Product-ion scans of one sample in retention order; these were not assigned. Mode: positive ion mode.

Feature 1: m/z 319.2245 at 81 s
high (> 25 %)	162.974
mid (5–25 %)	84.962; 116.964; 134.982; 151.054; 161.015; 163.004; 163.978; 164.966; 176.015; 180.982; 182.974; 197.930; 197.977; 201.126; 240.988; 242.984; 259.002; 259.061; 317.108; 317.143

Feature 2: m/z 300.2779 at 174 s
high (> 25 %)	300.277
low (≤ 5 %)	107.048; 117.066; 140.143; 163.011; 163.078; 165.090; 177.099; 179.960; 180.958; 191.107; 193.110; 211.060; 213.089; 217.079; 221.074; 222.117; 235.169; 239.051; 242.076; 259.183; 261.949; 263.735; 264.141; 275.075; 277.211; 281.055; 282.091

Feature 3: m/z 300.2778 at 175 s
high (> 25 %)	300.278
mid (5–25 %)	140.143
low (≤ 5 %)	129.069; 151.145; 153.089; 162.972; 184.972; 203.149; 223.095; 223.940; 234.939; 235.161; 239.956; 240.934; 251.982; 257.919; 258.782; 261.186; 263.123; 263.735; 264.233; 275.993; 279.969; 281.141; 284.929; 285.104; 285.127; 298.179

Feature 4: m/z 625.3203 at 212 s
high (> 25 %)	625.321
mid (5–25 %)	149.065; 151.079; 161.057; 181.019; 181.081; 187.073; 197.051; 227.149; 261.108; 293.132; 301.114; 336.192; 343.156; 347.192; 357.211; 361.155; 393.186; 401.232; 461.202; 493.246; 494.237; 512.518; 573.310; 591.316; 592.317; 593.299; 594.274

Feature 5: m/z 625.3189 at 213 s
high (> 25 %)	625.317
mid (5–25 %)	161.055; 216.151; 217.079; 257.174; 258.161; 273.144; 274.155; 276.119; 296.939; 300.924; 317.143; 330.172; 341.045; 343.147; 383.192; 393.185; 487.029; 490.100; 493.244; 494.242; 508.206; 591.309; 592.313; 593.282; 593.345; 603.663
low (≤ 5 %)	248.124

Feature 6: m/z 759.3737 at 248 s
high (> 25 %)	437.192
mid (5–25 %)	160.964; 176.123; 194.992; 243.943; 307.139; 317.313; 404.868; 429.851; 437.098; 437.240; 438.192; 441.223; 454.185; 479.225; 492.786; 558.255; 630.917; 685.272
low (≤ 5 %)	439.185; 453.182

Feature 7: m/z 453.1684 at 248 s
high (> 25 %)	453.167
mid (5–25 %)	170.994; 273.163; 279.000; 323.129; 328.861; 340.185; 362.867; 373.229; 388.235; 389.227; 451.275
low (≤ 5 %)	304.064

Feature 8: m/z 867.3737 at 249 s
high (> 25 %)	453.167; 454.167
mid (5–25 %)	139.012; 243.946; 311.961; 332.186; 455.166; 456.156
low (≤ 5 %)	133.065; 285.221; 285.346; 437.201; 438.189; 441.198; 511.176; 605.130; 613.936; 642.332; 773.376; 787.253

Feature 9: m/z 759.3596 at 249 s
high (> 25 %)	437.194; 438.196
mid (5–25 %)	132.973; 137.977; 149.099; 385.197; 394.890; 410.986; 413.046; 439.201; 440.187; 453.167; 489.862; 550.313; 607.252; 622.854; 645.397; 659.418; 674.059; 675.972; 679.081; 694.284; 728.811

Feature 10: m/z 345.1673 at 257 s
high (> 25 %)	345.167
mid (5–25 %)	137.093; 150.104; 152.066; 162.030; 163.080; 168.994; 169.097; 171.117; 191.107; 213.089; 218.113; 221.115; 229.124; 240.169; 245.150; 257.120; 259.119; 263.129; 267.129; 271.133; 273.177; 275.171; 306.139; 311.259; 331.215; 343.131; 343.191

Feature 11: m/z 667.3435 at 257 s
high (> 25 %)	345.169
mid (5–25 %)	215.040; 330.169; 343.184; 345.911; 346.179; 347.118; 348.265; 356.887; 364.290; 369.154; 408.883; 415.173; 421.316; 439.199; 453.177; 460.814; 483.277; 506.696; 517.799; 525.044; 597.420
low (≤ 5 %)	667.345

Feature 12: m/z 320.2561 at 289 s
high (> 25 %)	320.255
mid (5–25 %)	121.101; 161.096; 288.887; 299.948; 300.151; 318.239
low (≤ 5 %)	163.110; 184.101; 185.129; 242.878; 243.136; 253.108

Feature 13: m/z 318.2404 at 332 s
high (> 25 %)	318.239
mid (5–25 %)	97.046; 106.992; 113.063; 130.891; 134.943; 173.133; 198.019; 203.107; 204.838; 211.109; 217.114; 233.084; 233.182; 234.884; 236.166; 242.993; 245.229; 251.919; 262.152; 262.948; 283.051; 285.211; 298.230; 301.249; 316.225

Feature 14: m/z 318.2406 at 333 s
high (> 25 %)	318.240
mid (5–25 %)	173.132; 316.240
low (≤ 5 %)	91.056; 99.882; 109.104; 111.080; 140.150; 163.154; 180.142; 191.104; 195.112; 211.150; 215.142; 243.139; 251.123; 252.899; 260.951; 265.910; 270.918; 277.198; 278.907; 280.078; 292.031; 316.121; 316.190

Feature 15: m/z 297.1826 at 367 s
high (> 25 %)	297.184
mid (5–25 %)	95.093; 121.105; 125.095; 125.133; 147.073; 158.961; 161.093; 165.127; 178.099; 179.139; 180.984; 183.117; 187.111; 199.166; 203.141; 207.140; 208.101; 220.935; 223.159; 234.244; 239.241; 250.944; 251.202; 257.248; 263.234; 276.890; 279.233

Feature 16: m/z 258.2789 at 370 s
high (> 25 %)	256.299; 258.280
mid (5–25 %)	45.001; 123.115; 140.143; 142.082; 153.131; 155.103; 164.119; 175.036; 177.131; 179.067; 180.134; 183.162; 187.999; 189.160; 197.971; 198.936; 199.144; 213.165; 214.139; 217.097; 218.124; 218.936; 241.151; 256.262
low (≤ 5 %)	201.129; 205.074

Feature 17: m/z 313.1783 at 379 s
high (> 25 %)	313.178
mid (5–25 %)	91.052; 109.065; 123.963; 133.063; 133.107; 148.050; 161.093; 163.042; 166.124; 171.119; 185.028; 191.112; 208.127; 221.079; 227.098; 237.008; 237.103; 249.920; 257.142; 283.074; 290.788; 293.191; 296.206; 303.959; 311.153; 311.198; 311.253

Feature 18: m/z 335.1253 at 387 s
high (> 25 %)	335.125
mid (5–25 %)	138.052; 145.116; 158.923; 177.089; 189.158; 203.147; 209.133; 215.145; 217.150; 221.868; 258.279; 258.930; 273.193; 276.933; 285.935; 287.228; 292.903; 297.227; 310.778; 315.221; 317.182; 318.208; 333.203; 333.279
low (≤ 5 %)	333.244

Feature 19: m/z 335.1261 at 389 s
high (> 25 %)	335.125
mid (5–25 %)	315.027; 320.099; 330.922; 333.242
low (≤ 5 %)	147.115; 159.971; 160.075; 163.075; 167.082; 189.033; 189.104; 199.144; 206.122; 224.198; 231.174; 253.099; 256.135; 258.275; 261.225; 277.948; 281.790; 287.168; 299.204; 313.165; 313.204; 315.245; 333.195

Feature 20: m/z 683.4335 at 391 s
high (> 25 %)	683.433
mid (5–25 %)	133.981; 135.119; 158.971; 188.106; 221.945; 222.093; 259.138; 273.131; 331.168; 333.195; 335.127; 336.132; 337.138; 337.200; 351.103; 353.207; 355.849; 369.211; 371.222; 547.776; 559.376; 565.966; 585.291; 604.235; 613.265; 626.317; 635.309

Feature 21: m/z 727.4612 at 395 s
high (> 25 %)	727.460
mid (5–25 %)	301.135
low (≤ 5 %)	158.961; 170.064; 183.101; 187.062; 189.131; 206.093; 225.138; 226.972; 257.159; 257.887; 274.142; 285.074; 353.178; 360.906; 371.225; 376.239; 393.172; 397.208; 467.237; 496.821; 585.758; 644.145; 680.784; 716.102; 723.433; 725.576

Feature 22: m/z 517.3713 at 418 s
high (> 25 %)	517.372
mid (5–25 %)	109.028; 159.114; 197.888; 226.944; 246.999; 262.855; 270.306; 280.122; 282.914; 288.917; 316.148; 391.170; 394.175; 433.130; 437.057; 447.138; 449.798; 466.484; 474.336; 497.348; 498.508; 514.263; 515.374

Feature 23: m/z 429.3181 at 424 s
high (> 25 %)	429.320
mid (5–25 %)	107.091; 136.060; 145.101; 189.019; 190.008; 215.113; 226.948; 261.044; 282.910; 319.250; 322.679; 323.172; 335.211; 353.208; 353.271; 397.120; 411.261; 411.297; 427.111; 427.284
low (≤ 5 %)	123.078; 191.074; 248.177; 311.094; 335.116; 387.208; 422.194

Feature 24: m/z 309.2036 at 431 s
high (> 25 %)	309.204
mid (5–25 %)	95.080; 160.085; 195.109; 247.134; 265.076; 307.108; 307.190
low (≤ 5 %)	107.968; 134.987; 149.029; 162.057; 175.000; 213.168; 222.152; 239.109; 255.133; 267.145; 270.284; 291.899; 307.161; 307.220

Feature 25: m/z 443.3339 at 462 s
high (> 25 %)	443.334
mid (5–25 %)	227.131; 241.194; 308.917; 419.247

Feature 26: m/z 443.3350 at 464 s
high (> 25 %)	443.334
mid (5–25 %)	135.052; 154.996; 177.054; 190.074; 205.157; 207.149; 223.067; 226.957; 231.138; 259.077; 267.057; 267.174; 271.164; 273.150; 275.194; 288.917; 307.293; 346.970; 347.218; 368.064; 368.664; 377.228; 387.259; 397.188; 412.283; 421.920; 429.237

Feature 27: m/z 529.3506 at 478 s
high (> 25 %)	261.145; 329.206; 529.348
mid (5–25 %)	191.107; 229.125; 243.133; 245.153; 246.153; 271.156; 278.245; 297.185; 311.198; 313.216; 341.211; 343.221; 397.268; 429.261; 461.305; 479.311; 495.343; 497.324; 498.324; 527.322
low (≤ 5 %)	177.086; 217.118; 325.211; 361.227; 427.279

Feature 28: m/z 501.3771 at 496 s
high (> 25 %)	501.377
mid (5–25 %)	97.099; 158.961; 159.039; 187.152; 220.933; 226.954; 243.937; 257.196; 283.282; 284.875; 367.209; 374.838; 415.278; 427.025; 430.066; 459.281; 467.795; 499.387

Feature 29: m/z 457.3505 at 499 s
high (> 25 %)	457.347
mid (5–25 %)	145.099; 149.128; 167.041; 170.966; 176.104; 188.081; 211.011; 219.180; 229.009; 230.164; 233.154; 238.904; 251.079; 253.035; 253.187; 259.160; 365.255; 379.283; 389.243; 397.307; 454.780; 455.302; 455.345
low (≤ 5 %)	321.882; 404.476; 443.082; 455.204

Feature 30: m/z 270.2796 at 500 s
high (> 25 %)	270.279
mid (5–25 %)	126.968; 135.054; 135.119; 144.099; 147.120; 153.819; 158.154; 161.131; 198.187; 217.205; 223.918; 225.114; 228.227; 237.147; 252.203; 253.162; 256.983; 265.266
low (≤ 5 %)	114.094; 123.969; 142.127; 173.133; 189.128; 190.162; 229.214; 245.232; 254.078

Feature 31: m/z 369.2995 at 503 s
high (> 25 %)	369.297
mid (5–25 %)	107.052; 191.107; 220.935; 223.123; 268.894; 291.212; 293.189; 295.248; 296.151; 299.190; 301.166; 304.269; 305.274; 309.254; 309.380; 311.196; 327.235; 328.226; 350.269; 351.280; 351.340; 367.233; 367.273; 367.408

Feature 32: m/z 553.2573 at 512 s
high (> 25 %)	553.256
mid (5–25 %)	193.118; 218.133; 226.954; 237.144; 271.111; 313.161; 370.102; 419.182; 505.813; 509.423; 523.020; 537.530; 551.329
low (≤ 5 %)	177.086; 200.951; 201.129; 237.111; 273.111; 294.943; 340.251; 385.073; 399.209; 427.334; 428.899; 447.239; 493.189; 518.329

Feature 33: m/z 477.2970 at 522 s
high (> 25 %)	420.227; 421.232; 477.298
mid (5–25 %)	365.172; 422.235; 475.317
low (≤ 5 %)	137.093; 137.111; 158.965; 189.169; 195.098; 263.130; 273.144; 284.136; 304.286; 351.194; 364.932; 365.236; 366.176; 378.179; 384.249; 405.206; 413.300; 419.237; 424.052; 474.346; 474.798; 475.164

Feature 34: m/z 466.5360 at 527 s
high (> 25 %)	466.534
low (≤ 5 %)	107.966; 183.120; 191.068; 195.206; 204.090; 207.146; 213.165; 238.125; 258.120; 281.189; 287.127; 288.924; 296.148; 312.220; 353.268; 355.193; 357.148; 373.260; 376.656; 384.183; 408.219; 408.328; 424.881; 431.702; 433.292; 450.347; 463.296

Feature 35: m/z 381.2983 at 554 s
high (> 25 %)	381.297
low (≤ 5 %)	109.097; 113.133; 147.125; 159.122; 185.102; 202.025; 227.071; 229.154; 241.234; 246.971; 251.202; 254.999; 258.229; 284.070; 297.193; 304.265; 306.861; 313.214; 318.857; 323.230; 326.789; 339.345; 339.918; 351.877; 356.116; 379.225; 379.273

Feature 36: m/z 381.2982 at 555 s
high (> 25 %)	381.296
mid (5–25 %)	109.101; 127.110
low (≤ 5 %)	108.088; 110.107; 122.055; 131.085; 145.937; 158.963; 171.122; 175.953; 239.239; 243.950; 273.140; 283.081; 292.269; 313.179; 315.230; 340.193; 341.232; 342.123; 362.696; 365.347; 369.187; 370.194; 379.174; 379.779

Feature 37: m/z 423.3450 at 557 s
high (> 25 %)	370.250; 423.344
mid (5–25 %)	143.088; 158.970; 209.058; 218.923; 223.106; 230.171; 258.126; 288.920; 299.090; 299.164; 313.225; 314.189; 321.197; 327.859; 342.182; 353.660; 355.234; 365.134; 371.262; 379.178; 391.280; 398.200; 399.226; 402.218; 421.276; 421.352

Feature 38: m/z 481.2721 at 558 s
high (> 25 %)	448.274; 449.273; 481.271
mid (5–25 %)	250.191; 323.226; 407.199; 408.201; 424.196; 443.811; 450.270
low (≤ 5 %)	158.984; 187.155; 230.186; 329.724; 332.016; 345.189; 372.223; 373.272; 381.303; 409.215; 410.216; 429.278; 445.784; 448.890; 449.329; 479.234; 479.304; 479.356

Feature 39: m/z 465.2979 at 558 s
high (> 25 %)	417.280; 432.298; 465.294
mid (5–25 %)	95.084; 99.057; 119.083; 135.052; 147.118; 157.989; 218.122; 238.190; 255.174; 257.116; 265.015; 270.319; 291.223; 336.167; 361.246; 362.284; 391.228; 392.234; 393.287; 418.284; 433.301; 434.307; 443.170; 447.160; 463.260

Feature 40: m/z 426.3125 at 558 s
high (> 25 %)	243.102; 299.162; 370.250; 371.256
mid (5–25 %)	148.056; 173.109; 220.932; 237.165; 244.104; 252.880; 257.114; 258.125; 258.187; 281.146; 288.923; 300.179; 313.179; 314.187; 315.202; 316.196; 325.212; 341.229; 355.225; 355.270; 356.234; 370.313; 372.249; 426.310

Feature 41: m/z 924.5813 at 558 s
high (> 25 %)	448.274; 481.271; 482.276
mid (5–25 %)	226.952; 449.274; 483.271; 484.267; 922.014; 923.012
low (≤ 5 %)	135.114; 245.142; 252.871; 271.279; 423.205; 425.444; 437.182; 448.179; 450.285; 454.933; 465.298; 480.559; 483.330; 485.293; 493.229; 561.355; 578.809; 700.813; 789.980

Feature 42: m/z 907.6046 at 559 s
high (> 25 %)	391.223; 432.300; 465.298
mid (5–25 %)	203.144; 226.951; 242.922; 243.096; 298.169; 304.255; 314.265; 352.097; 381.204; 392.230; 417.236; 433.302; 434.772; 435.297; 461.336; 466.300; 466.533; 467.302; 467.539; 470.219; 481.263; 500.808; 553.264; 702.870; 767.003

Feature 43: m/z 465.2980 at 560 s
high (> 25 %)	232.887; 242.285; 243.947; 320.210; 389.247; 391.219; 392.232; 418.282; 423.164; 432.300; 433.297; 448.440; 465.302
mid (5–25 %)	175.110; 197.137; 244.270; 259.914; 263.158; 280.875; 288.022; 370.263; 379.213; 417.283; 418.245; 418.314; 446.028; 447.319; 463.276

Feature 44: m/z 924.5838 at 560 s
high (> 25 %)	448.273; 481.272; 922.008; 923.018
mid (5–25 %)	175.045; 226.017; 226.950; 242.925; 243.950; 259.135; 383.949; 399.257; 430.909; 437.890; 449.277; 450.266; 482.275; 492.823; 508.269; 516.274; 535.010; 583.122; 603.394; 786.768; 789.994; 838.298; 910.562; 922.124

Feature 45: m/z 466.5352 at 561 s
high (> 25 %)	466.533
mid (5–25 %)	119.090; 242.281; 332.713; 335.179; 391.224; 411.229; 417.279; 432.292; 432.325; 433.299
low (≤ 5 %)	160.970; 199.153; 215.142; 226.948; 231.135; 282.238; 346.151; 380.241; 386.230; 389.247; 418.275; 425.267; 460.157; 464.280; 464.354

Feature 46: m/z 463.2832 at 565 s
high (> 25 %)	463.279
mid (5–25 %)	128.056; 134.107; 153.064; 163.004; 203.144; 226.951; 232.128; 239.149; 242.290; 256.960; 288.921; 323.312; 326.888; 335.161; 336.269; 346.792; 355.256; 372.741; 373.179; 377.262; 385.242; 391.223; 417.275; 432.298; 460.276; 461.285; 461.318

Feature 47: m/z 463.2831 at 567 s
high (> 25 %)	432.296; 463.282
mid (5–25 %)	108.059; 135.116; 141.068; 180.078; 192.789; 211.112; 219.104; 226.945; 237.171; 270.315; 348.718; 349.182; 350.211; 391.303; 393.211; 397.318; 402.213; 416.289; 416.329; 423.159; 423.364; 447.323; 460.156; 460.289; 460.775; 461.297

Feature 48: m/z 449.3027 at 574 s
high (> 25 %)	392.231; 393.237; 449.300
mid (5–25 %)	243.941; 337.178; 338.185; 378.232; 381.305; 394.241; 403.148; 411.256; 447.285
low (≤ 5 %)	121.103; 157.102; 197.860; 211.144; 244.938; 321.225; 336.159; 377.207; 377.703; 391.226; 393.390; 393.827; 407.102; 413.322; 429.245; 441.190

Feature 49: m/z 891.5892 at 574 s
high (> 25 %)	465.277
mid (5–25 %)	408.204; 409.211; 466.278; 466.528; 467.276; 467.537; 468.273
low (≤ 5 %)	226.955; 263.132; 279.842; 351.119; 353.151; 363.200; 375.806; 392.217; 410.216; 411.219; 425.993; 439.874; 463.199; 463.257; 464.967; 481.423; 533.325; 667.194; 672.752; 817.123

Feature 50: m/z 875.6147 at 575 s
high (> 25 %)	392.232; 393.238; 449.303; 450.304
mid (5–25 %)	337.176; 338.180; 394.241; 395.257; 451.302; 490.328
low (≤ 5 %)	111.082; 158.968; 169.128; 192.223; 273.140; 310.181; 313.274; 362.933; 396.201; 400.905; 430.929; 448.297; 452.297; 467.327; 535.078; 672.370; 741.861; 875.628

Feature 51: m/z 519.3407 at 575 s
high (> 25 %)	237.111; 392.232; 414.210; 449.299; 450.302; 471.285; 472.288
mid (5–25 %)	193.124; 194.122; 219.134; 251.136; 311.174; 317.913; 337.156; 377.208; 389.891; 392.304; 393.240; 394.243; 395.230; 415.213; 438.206; 449.375; 455.225; 471.025; 480.275; 516.323; 517.242

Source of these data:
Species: Cyanobacteria
Mass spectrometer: maXis
Preparation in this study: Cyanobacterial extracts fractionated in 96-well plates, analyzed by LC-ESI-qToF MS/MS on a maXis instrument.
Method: LC-ESI-qToF MS/MS, maXis
Project: Cyanobacteria
Accession: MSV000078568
